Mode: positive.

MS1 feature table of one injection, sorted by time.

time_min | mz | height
7.01 | 142.996 | 2.3e1
7.01 | 165.985 | 9.1e0
7.02 | 300.857 | 1.5e1
7.02 | 189.927 | 1.4e1
7.02 | 118.963 | 9.6e0
7.02 | 121.957 | 7.1e0
7.04 | 281.045 | 1.6e1
7.04 | 155.974 | 1.4e1
7.04 | 102.011 | 8.1e0
7.04 | 100.152 | 6.1e0
7.06 | 159.965 | 1.8e1
7.06 | 149.985 | 7.1e0
7.06 | 100.830 | 5.1e0
7.07 | 116.965 | 1.5e1
7.07 | 250.860 | 1.4e1
7.07 | 103.961 | 1.4e1
7.07 | 211.428 | 8.1e0
7.09 | 147.931 | 2.0e1
7.09 | 126.966 | 1.6e1
7.11 | 119.962 | 2.1e1
7.13 | 102.507 | 1.7e1
7.13 | 149.935 | 1.6e1
7.13 | 109.511 | 8.1e0
7.13 | 163.971 | 6.1e0
7.13 | 440.776 | 6.1e0
7.14 | 185.989 | 2.3e1
7.14 | 178.987 | 2.1e1
7.14 | 183.923 | 1.1e1
7.16 | 295.876 | 1.3e1
7.18 | 155.004 | 2.5e1
7.18 | 241.878 | 2.2e1
7.18 | 188.428 | 7.1e0
7.21 | 158.001 | 1.7e1
7.21 | 615.278 | 9.1e0
7.23 | 119.959 | 2.2e1
7.23 | 111.972 | 1.1e1
7.23 | 100.077 | 1.1e1
7.24 | 100.163 | 5.1e0
7.26 | 297.085 | 1.8e1
7.28 | 109.514 | 7.1e0
7.30 | 155.002 | 2.0e1
7.30 | 159.959 | 1.5e1
7.30 | 236.942 | 1.0e1
7.30 | 443.766 | 7.1e0
7.31 | 291.884 | 1.3e1
7.33 | 178.989 | 2.5e1
7.33 | 156.968 | 1.6e1
7.33 | 100.328 | 7.8e0
7.33 | 225.878 | 7.8e0
7.35 | 128.031 | 7.1e0
7.36 | 124.958 | 2.1e1
7.36 | 300.836 | 8.1e0
7.38 | 126.965 | 1.4e1
7.38 | 202.426 | 7.1e0
7.38 | 100.241 | 7.0e0
7.40 | 153.960 | 2.2e1
7.40 | 391.277 | 1.3e1
7.40 | 444.770 | 9.4e0
7.40 | 149.992 | 9.1e0
7.41 | 109.969 | 1.8e1
7.41 | 260.884 | 1.6e1
7.41 | 183.924 | 1.5e1
7.43 | 257.853 | 1.3e1
7.43 | 252.864 | 8.8e0
7.45 | 118.962 | 1.4e1
7.45 | 111.972 | 1.4e1
7.45 | 236.935 | 1.1e1
7.45 | 333.812 | 6.1e0
7.47 | 261.861 | 9.1e0
7.48 | 189.925 | 1.3e1
7.48 | 109.510 | 8.1e0
7.48 | 208.941 | 7.2e0
7.50 | 313.905 | 1.6e1
7.50 | 101.366 | 5.3e0
7.52 | 281.049 | 1.3e1
7.52 | 101.156 | 7.1e0
7.53 | 304.848 | 1.9e1
7.53 | 111.520 | 1.9e1
7.53 | 223.989 | 1.2e1
7.53 | 102.953 | 1.0e1
7.55 | 272.875 | 1.8e1
7.55 | 291.889 | 1.3e1
7.57 | 153.125 | 1.3e1
7.58 | 298.852 | 9.1e0
7.60 | 155.006 | 1.8e1
7.60 | 245.879 | 1.6e1
7.60 | 161.971 | 1.2e1
7.60 | 100.409 | 6.1e0
7.62 | 297.084 | 2.1e1
7.62 | 183.924 | 1.1e1
7.65 | 241.879 | 2.2e1
7.65 | 181.927 | 2.2e1
7.65 | 109.965 | 1.6e1
7.65 | 128.032 | 8.1e0
7.65 | 113.015 | 6.1e0
7.65 | 338.840 | 6.1e0
7.67 | 108.964 | 2.4e1
7.67 | 103.966 | 6.1e0
7.69 | 303.864 | 1.8e1
7.69 | 118.964 | 9.6e0
7.69 | 102.009 | 9.1e0
7.70 | 300.857 | 1.8e1
7.70 | 110.975 | 1.6e1
7.70 | 111.967 | 1.1e1
7.70 | 259.856 | 1.0e1
7.70 | 153.129 | 9.1e0
7.75 | 155.003 | 2.3e1
7.75 | 163.964 | 6.1e0
7.75 | 121.959 | 5.3e0
7.77 | 211.430 | 9.1e0
7.77 | 174.956 | 8.7e0
7.77 | 255.862 | 6.1e0
7.79 | 185.981 | 2.1e1
7.79 | 153.961 | 1.7e1
7.79 | 161.975 | 1.1e1
7.79 | 108.511 | 1.0e1
7.79 | 108.915 | 7.1e0
7.81 | 101.067 | 1.7e1
7.81 | 153.958 | 1.4e1
7.81 | 109.514 | 1.0e1
7.82 | 145.928 | 1.8e1
7.84 | 111.519 | 2.3e1
7.84 | 258.874 | 2.0e1
7.84 | 313.900 | 1.3e1
7.84 | 266.888 | 8.1e0
7.84 | 100.454 | 8.1e0
7.84 | 278.899 | 5.1e0
7.86 | 189.926 | 1.9e1
7.86 | 101.099 | 1.0e1
7.86 | 176.966 | 8.1e0
7.87 | 306.884 | 2.1e1
7.87 | 126.968 | 1.9e1
7.87 | 103.960 | 1.0e1
7.89 | 100.960 | 2.4e1
7.89 | 163.960 | 1.0e1
7.89 | 223.990 | 1.0e1
7.89 | 118.959 | 9.1e0
7.91 | 204.968 | 1.2e1
7.91 | 208.944 | 7.1e0
7.91 | 101.549 | 4.1e0
7.92 | 106.517 | 7.1e0
7.92 | 359.769 | 5.1e0
7.94 | 100.145 | 1.2e1
7.94 | 250.862 | 1.2e1
7.94 | 100.102 | 8.5e0
7.94 | 106.906 | 8.1e0
7.94 | 270.873 | 7.1e0
7.96 | 110.978 | 1.9e1
7.98 | 158.002 | 1.7e1
7.98 | 103.964 | 9.1e0
7.98 | 100.686 | 7.1e0
7.99 | 241.885 | 2.2e1
7.99 | 149.937 | 2.2e1
8.03 | 116.968 | 1.3e1
8.03 | 301.852 | 1.2e1
8.03 | 128.029 | 7.1e0
8.04 | 297.083 | 1.8e1
8.04 | 304.850 | 1.4e1
8.06 | 482.225 | 2.2e1
8.06 | 410.984 | 1.5e1
8.06 | 391.287 | 1.4e1
8.06 | 102.952 | 9.7e0
8.06 | 171.151 | 7.1e0
8.08 | 108.515 | 1.8e1
8.08 | 313.899 | 1.5e1
8.08 | 303.863 | 1.2e1
8.08 | 161.967 | 1.1e1
8.08 | 155.967 | 9.1e0
8.08 | 207.156 | 5.1e0
8.09 | 298.861 | 1.1e1
8.11 | 306.886 | 1.8e1
8.11 | 195.914 | 9.1e0
8.11 | 144.961 | 8.2e0
8.13 | 185.982 | 2.4e1
8.13 | 102.506 | 2.0e1
8.13 | 183.922 | 1.5e1
8.13 | 295.891 | 1.1e1
8.13 | 272.884 | 1.1e1
8.13 | 252.855 | 1.0e1
8.15 | 302.845 | 1.3e1
8.15 | 281.050 | 1.2e1
8.15 | 108.516 | 1.0e1
8.16 | 109.969 | 2.2e1
8.16 | 111.969 | 1.2e1
8.16 | 223.989 | 1.1e1
8.18 | 482.220 | 2.4e1
8.18 | 158.002 | 2.0e1
8.18 | 275.893 | 9.8e0
8.18 | 100.443 | 9.3e0
8.20 | 119.958 | 2.4e1
8.21 | 101.243 | 4.2e0
8.23 | 267.895 | 1.8e1
8.23 | 103.962 | 1.5e1
8.25 | 106.907 | 9.1e0
8.26 | 186.987 | 2.4e1
8.28 | 112.516 | 1.8e1
8.28 | 100.320 | 1.5e1
8.28 | 153.127 | 1.3e1
8.28 | 188.979 | 1.0e1
8.30 | 102.091 | 1.3e1
8.32 | 181.923 | 2.5e1
8.33 | 446.755 | 5.1e0
8.35 | 111.971 | 1.4e1
8.35 | 250.858 | 1.2e1
8.35 | 223.982 | 9.1e0
8.37 | 102.957 | 1.3e1
8.37 | 108.512 | 1.1e1
8.38 | 153.959 | 2.0e1
8.38 | 211.930 | 6.1e0
8.40 | 110.974 | 1.4e1
8.42 | 153.964 | 2.2e1
8.42 | 183.927 | 1.5e1
8.42 | 171.148 | 9.1e0
8.42 | 174.954 | 9.1e0
8.42 | 170.096 | 6.1e0
8.43 | 301.853 | 1.6e1
8.43 | 305.856 | 7.1e0
8.45 | 158.151 | 7.1e0
8.47 | 142.966 | 1.7e1
8.47 | 161.969 | 8.1e0
8.47 | 211.432 | 8.1e0
8.49 | 297.088 | 1.7e1
8.49 | 179.070 | 1.0e1
8.49 | 299.874 | 8.1e0
8.49 | 439.754 | 6.1e0
8.50 | 234.094 | 2.0e1
8.50 | 245.881 | 1.9e1
8.50 | 117.933 | 1.7e1
8.52 | 189.927 | 1.7e1
8.52 | 158.004 | 1.6e1
8.54 | 103.964 | 1.1e1
8.54 | 109.511 | 9.6e0
8.55 | 245.877 | 2.2e1
8.57 | 258.886 | 1.6e1
8.57 | 144.962 | 1.0e1
8.57 | 100.146 | 8.1e0
8.59 | 146.956 | 1.5e1
8.60 | 186.078 | 2.2e1
8.60 | 124.961 | 2.1e1
8.60 | 111.970 | 1.2e1
8.62 | 102.507 | 2.3e1
8.62 | 181.923 | 2.0e1
8.62 | 112.516 | 1.5e1
8.62 | 149.987 | 8.1e0
8.64 | 153.955 | 1.5e1
8.64 | 391.278 | 1.5e1
8.64 | 102.008 | 1.3e1
8.64 | 100.316 | 9.4e0
8.66 | 159.967 | 1.7e1
8.67 | 116.969 | 1.9e1
8.71 | 124.957 | 2.1e1
8.71 | 155.006 | 2.1e1
8.71 | 119.960 | 1.7e1
8.71 | 267.891 | 1.6e1
8.71 | 250.866 | 1.4e1
8.71 | 129.128 | 5.1e0
8.72 | 149.932 | 2.0e1
8.72 | 106.910 | 9.1e0
8.74 | 260.881 | 1.7e1
8.74 | 183.923 | 1.1e1
8.74 | 228.190 | 6.0e0
8.76 | 147.943 | 2.5e1
8.76 | 297.084 | 1.5e1
8.76 | 103.963 | 1.2e1
8.76 | 110.957 | 1.0e1
8.76 | 284.913 | 8.1e0
8.76 | 211.428 | 8.1e0
8.76 | 113.016 | 8.1e0
8.76 | 211.928 | 4.1e0
8.77 | 250.860 | 1.2e1
8.79 | 108.515 | 1.7e1
8.79 | 285.851 | 1.1e1
8.79 | 153.129 | 1.0e1
8.79 | 236.937 | 9.1e0
8.79 | 146.961 | 6.1e0
8.81 | 100.154 | 8.9e0
8.81 | 161.968 | 8.1e0
8.83 | 155.005 | 1.6e1
8.83 | 102.951 | 1.1e1
8.83 | 100.557 | 6.1e0
8.84 | 142.961 | 1.8e1
8.84 | 118.963 | 1.2e1
8.86 | 306.891 | 1.2e1
8.86 | 165.983 | 7.1e0
8.86 | 100.714 | 5.9e0
8.88 | 109.970 | 2.0e1
8.88 | 126.967 | 1.7e1
8.88 | 259.859 | 1.6e1
8.88 | 101.459 | 7.1e0
8.91 | 149.932 | 1.8e1
8.91 | 211.432 | 9.1e0
8.91 | 254.848 | 8.1e0
8.91 | 133.934 | 8.1e0
8.93 | 185.984 | 2.5e1
8.93 | 101.068 | 1.4e1
8.93 | 100.228 | 9.3e0
8.96 | 297.080 | 2.2e1
8.96 | 158.001 | 1.8e1
8.96 | 102.508 | 1.4e1
8.96 | 171.150 | 8.1e0
8.98 | 116.965 | 2.2e1
8.98 | 313.892 | 1.5e1
8.98 | 111.967 | 1.0e1
8.98 | 131.972 | 7.1e0
9.00 | 178.988 | 2.3e1
9.01 | 267.897 | 1.9e1
9.01 | 102.947 | 9.0e0
9.03 | 260.888 | 1.4e1
9.03 | 142.960 | 1.4e1
9.03 | 165.990 | 7.1e0
9.03 | 106.517 | 5.1e0
9.05 | 159.964 | 1.4e1
9.06 | 172.975 | 1.5e1
9.06 | 106.905 | 1.3e1
9.06 | 390.194 | 1.2e1
9.06 | 202.981 | 1.1e1
9.06 | 103.962 | 1.1e1
9.06 | 146.954 | 7.2e0
9.06 | 293.019 | 4.1e0
9.08 | 144.966 | 1.4e1
9.08 | 223.989 | 1.2e1
9.08 | 110.977 | 1.2e1
9.10 | 178.991 | 2.5e1
9.10 | 153.128 | 1.5e1
9.10 | 161.973 | 7.1e0
9.11 | 111.519 | 2.3e1
9.11 | 124.957 | 1.4e1
9.11 | 293.876 | 1.2e1
9.11 | 301.851 | 1.1e1
9.11 | 183.928 | 1.1e1
9.13 | 250.867 | 1.8e1
9.13 | 189.921 | 1.2e1
9.13 | 106.077 | 1.0e1
9.15 | 153.959 | 1.9e1
9.15 | 489.257 | 1.6e1
9.15 | 288.288 | 1.2e1
9.15 | 251.020 | 1.2e1
9.15 | 543.015 | 8.1e0
9.17 | 149.026 | 1.4e1
9.17 | 195.991 | 6.7e0
9.18 | 369.168 | 2.5e1
9.18 | 325.040 | 2.1e1
9.18 | 482.106 | 1.1e1
9.20 | 297.079 | 2.4e1
9.20 | 487.094 | 2.2e1
9.20 | 386.181 | 1.8e1
9.20 | 589.031 | 1.6e1
9.20 | 118.957 | 1.2e1
9.20 | 370.177 | 9.8e0
9.22 | 471.243 | 2.3e1
9.22 | 492.103 | 2.0e1
9.22 | 302.852 | 1.6e1
9.22 | 385.167 | 1.4e1
9.22 | 263.090 | 1.2e1
9.22 | 211.427 | 1.2e1
9.22 | 153.123 | 1.1e1
9.22 | 515.057 | 9.1e0
9.23 | 185.984 | 2.1e1
9.25 | 181.927 | 2.3e1
9.27 | 124.961 | 2.1e1
9.27 | 113.016 | 1.5e1
9.27 | 126.966 | 1.4e1
9.28 | 159.969 | 2.1e1
9.28 | 155.001 | 2.0e1
9.28 | 128.030 | 1.0e1
9.28 | 365.787 | 6.1e0
9.28 | 100.145 | 5.7e0
9.30 | 185.926 | 2.2e1
9.30 | 106.908 | 1.0e1
9.30 | 160.968 | 5.1e0
9.32 | 184.923 | 2.2e1
9.32 | 116.963 | 1.2e1
9.32 | 273.890 | 8.1e0
9.32 | 177.049 | 6.1e0
9.34 | 109.970 | 1.8e1
9.34 | 149.020 | 1.0e1
9.34 | 102.950 | 9.6e0
9.34 | 102.968 | 8.1e0
9.34 | 128.034 | 6.1e0
9.34 | 121.951 | 6.1e0
9.35 | 260.886 | 1.0e1
9.35 | 131.973 | 9.1e0
9.37 | 161.968 | 1.0e1
9.37 | 108.906 | 7.1e0
9.37 | 133.930 | 7.1e0
9.39 | 313.909 | 1.5e1
9.39 | 100.349 | 6.9e0
9.40 | 158.000 | 1.6e1
9.40 | 291.882 | 1.1e1
9.42 | 263.898 | 1.0e1
9.42 | 236.940 | 9.1e0
9.44 | 171.144 | 8.1e0
9.45 | 184.927 | 2.2e1
9.45 | 112.517 | 1.3e1
9.45 | 100.453 | 1.0e1
9.45 | 298.080 | 8.1e0
9.47 | 284.910 | 1.5e1
9.47 | 109.511 | 6.5e0
9.49 | 124.958 | 1.7e1
9.49 | 288.281 | 9.8e0
